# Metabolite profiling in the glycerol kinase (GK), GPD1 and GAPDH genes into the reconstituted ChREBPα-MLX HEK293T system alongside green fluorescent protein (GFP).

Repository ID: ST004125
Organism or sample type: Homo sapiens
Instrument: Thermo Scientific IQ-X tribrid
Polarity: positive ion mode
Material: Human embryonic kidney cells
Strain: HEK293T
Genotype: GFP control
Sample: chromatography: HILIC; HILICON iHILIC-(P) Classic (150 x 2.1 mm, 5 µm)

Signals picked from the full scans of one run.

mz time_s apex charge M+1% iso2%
171.085 228 4.7e4 - - -
444.063 228 4.0e4 - - -
248.995 228 3.6e4 - - -
151.006 228 3.5e4 - - -
219.080 229 2.3e5 - - -
176.092 229 2.0e5 - - -
236.128 229 1.5e5 - - -
223.027 229 5.2e4 - - -
515.210 231 1.2e5 - - -
233.089 231 6.7e4 - - -
290.117 231 6.2e4 - - -
119.090 231 5.8e4 - - -
100.039 231 4.9e4 - - -
290.197 231 4.4e4 - - -
421.174 231 4.1e4 - - -
125.090 231 3.4e4 - - -
232.144 232 6.9e5 - - -
173.081 232 4.7e5 1 7 9
224.074 232 3.1e5 1 11 -
187.058 232 2.7e5 - - -
210.134 232 1.9e5 - - -
85.029 232 1.9e5 - - -
235.162 232 1.4e5 - - -
137.059 232 1.1e5 - - -
195.062 232 6.8e4 - - -
160.133 232 6.0e4 - - -
727.388 232 5.9e4 - - -
76.039 232 4.8e4 - - -
237.196 232 4.4e4 - - -
341.182 232 4.2e4 - - -
296.065 232 3.5e4 - - -
94.930 232 3.4e4 - - -
177.069 232 3.4e4 - - -
305.125 234 4.5e5 1 15 -
147.065 234 2.3e5 - - -
203.032 234 2.2e5 - - -
119.070 234 2.0e5 - - -
103.039 234 1.7e5 - - -
87.044 234 9.2e4 - - -
212.032 234 5.4e4 - - -
158.118 235 6.8e5 1 10 -
201.052 235 6.4e5 - - -
307.133 235 6.0e5 - - -
174.076 235 5.2e5 1 8 -
148.061 235 5.2e5 - - -
454.186 235 4.9e5 1 20 -
115.070 235 4.7e5 - - -
272.161 235 4.3e5 - - -
246.145 235 3.6e5 - - -
196.097 235 3.6e5 - - -
180.077 235 3.4e5 - - -
346.161 235 3.0e5 - - -
128.071 235 2.9e5 - - -
306.149 235 2.4e5 1 23 -
199.085 235 2.3e5 - - -
323.106 235 1.8e5 - - -
208.064 235 1.7e5 - - -
102.055 235 1.5e5 - - -
328.151 235 1.4e5 - - -
310.129 235 1.4e5 - - -
341.117 235 1.4e5 - - -
204.123 235 1.3e5 - - -
384.117 235 1.2e5 - - -
205.119 235 1.1e5 - - -
132.066 235 1.1e5 - - -
290.142 235 7.8e4 - - -
188.092 235 6.4e4 - - -
231.225 235 6.3e4 - - -
95.060 236 6.7e5 - - -
233.152 236 5.5e5 - - -
164.038 236 5.2e5 - - -
631.805 236 4.8e5 - - -
142.063 236 4.7e5 - - -
371.168 236 4.5e5 1 20 -
727.837 236 4.1e5 - - -
289.122 236 4.0e5 1 10 -
301.176 236 3.0e5 - - -
290.135 236 2.6e5 - - -
329.182 236 2.3e5 - - -
422.214 236 1.9e5 - - -
713.373 236 1.0e5 1 46 -
199.144 236 9.1e4 - - -
175.108 236 8.6e4 - - -
204.087 236 8.2e4 - - -
253.118 236 6.2e4 - - -
443.214 236 5.9e4 - - -
302.135 236 5.6e4 - - -
400.220 236 4.8e4 - - -
335.160 236 3.9e4 - - -
71.050 236 3.7e4 - - -
219.098 238 1.6e5 - - -
257.054 238 9.0e4 - - -
248.094 238 8.5e4 - - -
207.998 238 5.5e4 - - -
241.080 238 5.5e4 - - -
100.022 238 4.3e4 - - -
106.051 238 4.1e4 - - -
115.063 239 4.5e5 - - -
201.087 239 1.6e5 - - -
269.125 239 1.0e5 - - -
86.071 239 9.7e4 - - -
328.097 241 1.9e5 1 15 -
152.022 241 1.6e5 - - -
136.048 241 1.0e5 - - -
114.075 241 7.6e4 - - -
182.081 241 5.9e4 - - -
366.095 241 5.6e4 - - -
350.122 241 3.7e4 - - -
228.122 242 1.0e5 - - -
114.077 242 4.2e4 - - -
115.087 244 1.4e5 - - -
325.155 244 1.3e5 - - -
355.173 244 9.9e4 - - -
345.112 244 7.1e4 - - -
214.144 244 6.3e4 - - -
212.128 244 4.2e4 - - -
268.118 244 4.2e4 - - -
192.033 244 3.5e4 - - -
366.153 246 1.8e5 - - -
279.132 246 1.4e5 - - -
207.124 246 1.4e5 - - -
242.114 246 1.1e5 - - -
219.080 246 8.6e4 - - -
166.098 246 7.5e4 - - -
176.128 246 5.3e4 - - -
214.064 246 4.2e4 - - -
119.082 246 3.7e4 - - -
209.165 246 3.6e4 - - -
156.138 246 3.5e4 - - -
158.081 247 6.8e5 1 7 -
126.066 247 3.1e5 - - -
186.076 247 2.7e5 - - -
274.165 247 2.3e5 1 14 -
260.124 247 1.0e5 - - -
250.129 247 9.3e4 - - -
206.103 247 6.2e4 - - -
250.988 247 3.4e4 - - -
450.195 249 3.1e5 - - -
342.170 249 2.6e5 - - -
455.218 249 1.9e5 - - -
195.113 249 8.8e4 - - -
536.196 249 5.1e4 - - -
432.184 249 4.6e4 - - -
210.113 249 4.4e4 - - -
133.080 249 4.2e4 - - -
566.239 249 3.8e4 - - -
715.304 250 5.4e5 1 30 15
737.286 250 4.6e5 1 27 16
239.095 250 4.3e5 - - -
753.260 250 4.1e5 1 33 27
201.124 250 2.6e5 1 15 -
975.385 250 2.0e5 1 43 27
239.088 250 1.5e5 - - -
409.212 250 1.1e5 1 28 -
991.358 250 9.2e4 - - -
248.170 250 3.9e4 - - -
998.684 250 3.8e4 1 41 -
993.356 250 3.8e4 - - -
499.187 252 6.6e5 1 19 8
162.113 252 2.0e5 - - -
953.402 252 1.2e5 1 46 35
404.172 252 9.1e4 - - -
131.118 252 8.3e4 - - -
119.300 252 4.4e4 - - -
270.316 252 3.6e4 - - -
119.303 252 3.5e4 - - -
155.154 252 3.4e4 - - -
192.069 253 3.2e5 - - -
227.114 253 1.2e5 - - -
170.093 253 6.1e4 - - -
297.160 253 5.2e4 - - -
167.069 253 4.4e4 - - -
161.092 253 3.9e4 - - -
275.106 255 4.1e5 1 13 -
266.056 255 2.9e5 - - -
250.082 255 2.3e5 - - -
250.051 255 2.3e5 1 10 8
132.066 255 9.1e4 - - -
175.108 255 7.8e4 - - -
152.032 255 7.0e4 - - -
408.198 255 6.6e4 - - -
179.049 255 6.5e4 - - -
168.006 255 6.1e4 - - -
245.150 255 6.1e4 - - -
276.102 255 6.0e4 - - -
451.198 255 5.2e4 - - -
154.086 255 5.0e4 - - -
184.074 255 4.9e4 - - -
188.176 255 4.8e4 - - -
291.049 255 4.1e4 - - -
259.093 255 4.0e4 - - -
305.171 255 3.9e4 - - -
318.167 255 3.9e4 - - -
466.198 256 5.2e5 1 19 -
190.108 256 4.2e5 1 8 82
86.060 256 2.2e5 - - -
221.092 256 2.0e5 - - -
275.160 256 1.7e5 - - -
330.060 256 1.3e5 - - -
176.092 256 1.1e5 - - -
234.077 256 9.4e4 - - -
203.082 256 9.1e4 - - -
260.186 256 8.7e4 - - -
306.077 256 6.8e4 - - -
568.159 256 5.8e4 - - -
276.127 256 5.0e4 - - -
208.100 256 4.7e4 - - -
314.172 256 4.2e4 - - -
327.167 256 4.1e4 - - -
288.156 256 4.1e4 - - -
213.087 256 3.8e4 - - -
210.087 256 3.6e4 - - -
276.145 257 4.0e5 1 17 -
293.117 257 2.3e5 - - -
158.109 257 2.0e5 - - -
152.057 257 1.6e5 - - -
186.087 257 1.1e5 - - -
229.096 257 5.0e4 - - -
226.108 257 4.8e4 - - -
196.074 257 3.9e4 - - -
370.102 257 3.4e4 - - -
276.181 259 4.0e5 1 14 -
208.064 259 1.8e5 - - -
532.254 259 1.4e5 1 19 -
309.091 259 6.9e4 - - -
274.140 259 4.0e4 - - -
315.228 260 5.4e5 1 17 -
274.092 260 2.2e5 - - -
292.103 260 1.8e5 - - -
226.083 260 1.6e5 - - -
191.103 260 6.0e4 - - -
268.118 260 4.2e4 - - -
174.076 262 1.4e5 - - -
324.129 262 1.3e5 - - -
362.086 262 1.1e5 - - -
159.115 262 1.1e5 - - -
269.125 262 4.7e4 - - -
129.066 263 5.9e4 - - -
110.071 263 4.3e4 - - -
201.087 265 6.7e5 - - -
479.179 265 3.2e5 - - -
104.107 265 2.5e5 - - -
100.112 265 2.2e5 - - -
147.077 265 1.7e5 - - -
208.170 265 1.5e5 - - -
375.250 266 5.3e5 - - -
170.081 266 2.4e5 - - -
253.130 266 1.9e5 - - -
746.606 266 1.8e5 1 51 -
733.558 266 1.6e5 1 53 -
192.087 266 1.6e5 - - -
352.165 266 1.4e5 - - -
371.316 266 8.7e4 - - -
219.137 268 6.4e5 - - -
159.065 268 5.4e5 - - -
85.029 268 4.6e5 - - -
384.177 268 3.9e5 - - -
298.115 268 2.3e5 - - -
788.613 268 2.3e5 - - -
341.183 268 2.1e5 - - -
260.149 268 1.8e5 - - -
92.037 268 1.6e5 - - -
77.039 268 1.5e5 - - -
217.292 268 1.3e5 - - -
261.145 268 1.2e5 - - -
218.991 268 1.2e5 - - -
172.153 268 1.1e5 - - -
107.049 269 6.3e5 - - -
435.271 269 2.0e5 - - -
148.076 269 2.0e5 - - -
212.074 269 1.5e5 - - -
718.575 269 9.3e4 - - -
118.065 271 1.9e5 - - -
166.652 271 1.8e5 - - -
268.134 271 1.7e5 - - -
165.524 271 1.6e5 - - -
218.163 271 1.2e5 - - -
120.429 271 4.7e4 - - -
166.100 272 4.1e5 - - -
121.078 272 2.8e5 - - -
379.165 272 2.3e5 - - -
190.086 272 1.7e5 - - -
234.097 272 1.7e5 - - -
121.065 272 8.4e4 - - -
548.297 272 6.8e4 - - -
172.061 274 6.2e5 - - -
120.086 274 5.0e5 - - -
227.043 274 3.0e5 - - -
81.045 274 2.2e5 - - -
171.076 274 1.4e5 - - -
354.167 274 1.1e5 - - -
129.066 274 1.0e5 - - -
211.069 275 1.7e5 - - -
241.155 277 6.9e5 - - -
139.098 277 1.3e5 - - -
218.103 278 7.7e4 - - -
184.074 278 7.4e4 - - -
327.167 278 4.5e4 - - -
295.159 278 3.5e4 - - -
154.086 278 3.5e4 - - -
88.076 280 2.5e5 - - -
461.255 280 1.4e5 1 25 -
270.145 280 8.5e4 - - -
226.181 280 8.0e4 - - -
239.139 280 7.3e4 - - -
146.081 280 5.7e4 - - -
310.202 280 5.6e4 - - -
164.057 280 5.6e4 - - -
252.123 280 4.9e4 - - -
131.118 280 4.8e4 - - -
188.111 280 4.6e4 - - -
239.149 280 4.5e4 - - -
500.190 280 4.5e4 - - -
231.098 280 4.1e4 - - -
265.086 280 3.6e4 - - -
255.109 280 3.5e4 - - -
227.139 281 2.8e5 1 13 -
203.103 281 1.4e5 - - -
312.112 281 1.3e5 - - -
250.082 281 1.1e5 - - -
120.102 281 4.6e4 - - -
400.245 281 4.6e4 - - -
248.124 281 4.4e4 - - -
205.082 283 2.0e5 - - -
214.091 283 1.5e5 - - -
243.038 283 1.2e5 - - -
227.064 283 8.8e4 - - -
202.180 283 8.2e4 - - -
144.095 283 6.6e4 - - -
182.191 283 6.4e4 - - -
105.074 283 6.2e4 - - -
164.074 283 4.6e4 - - -
210.113 284 1.1e5 - - -
112.054 284 9.5e4 - - -
205.064 284 8.4e4 - - -
228.086 284 8.2e4 - - -
267.109 284 7.6e4 - - -
95.024 284 4.3e4 - - -
187.072 284 4.2e4 - - -
112.057 284 3.7e4 - - -
219.171 286 3.5e5 - - -
113.048 286 1.3e5 - - -
111.055 286 1.1e5 - - -
144.109 286 8.2e4 - - -
228.089 286 7.3e4 - - -
341.158 286 5.3e4 - - -
133.079 286 4.7e4 - - -
149.023 286 4.3e4 - - -
253.155 286 4.3e4 - - -
177.069 286 3.8e4 - - -
102.128 287 3.3e5 1 7 -
172.097 287 2.1e5 - - -
151.144 287 1.5e5 - - -
160.043 287 8.2e4 - - -
174.076 287 7.2e4 - - -
228.113 287 6.6e4 - - -
195.123 287 5.9e4 - - -
292.103 287 5.7e4 - - -
219.088 287 5.1e4 - - -
413.143 287 4.9e4 - - -
439.187 287 3.5e4 - - -
326.147 289 4.6e5 1 16 -
88.112 289 1.4e5 - - -
219.093 289 1.4e5 - - -
150.055 289 1.0e5 - - -
207.124 289 1.0e5 - - -
212.165 289 8.6e4 - - -
231.171 289 7.4e4 - - -
115.070 289 5.9e4 - - -
165.114 289 5.6e4 - - -
196.097 289 5.2e4 - - -
162.113 289 4.9e4 - - -
194.104 289 4.3e4 - - -
237.124 289 3.8e4 - - -
191.111 289 3.7e4 - - -
117.066 289 3.5e4 - - -
152.071 290 7.0e5 1 8 -
168.066 290 2.3e5 1 12 -
342.170 290 1.6e5 - - -
216.098 290 1.5e5 - - -
148.061 290 1.4e5 - - -
208.170 290 1.2e5 - - -
285.120 290 1.0e5 - - -
228.110 290 7.0e4 - - -
234.077 290 6.7e4 - - -
322.162 290 5.0e4 - - -
188.176 290 4.7e4 - - -
133.080 290 3.8e4 - - -
188.056 290 3.5e4 - - -
271.075 290 3.5e4 - - -
132.077 290 3.5e4 - - -
191.085 292 5.8e5 - - -
102.128 292 3.2e5 1 7 -
146.027 292 2.7e5 - - -
280.140 292 2.6e5 1 9 -
174.113 292 2.6e5 - - -
160.097 292 2.0e5 - - -
186.113 292 1.7e5 1 13 -
126.066 292 1.2e5 - - -
102.091 292 1.2e5 - - -
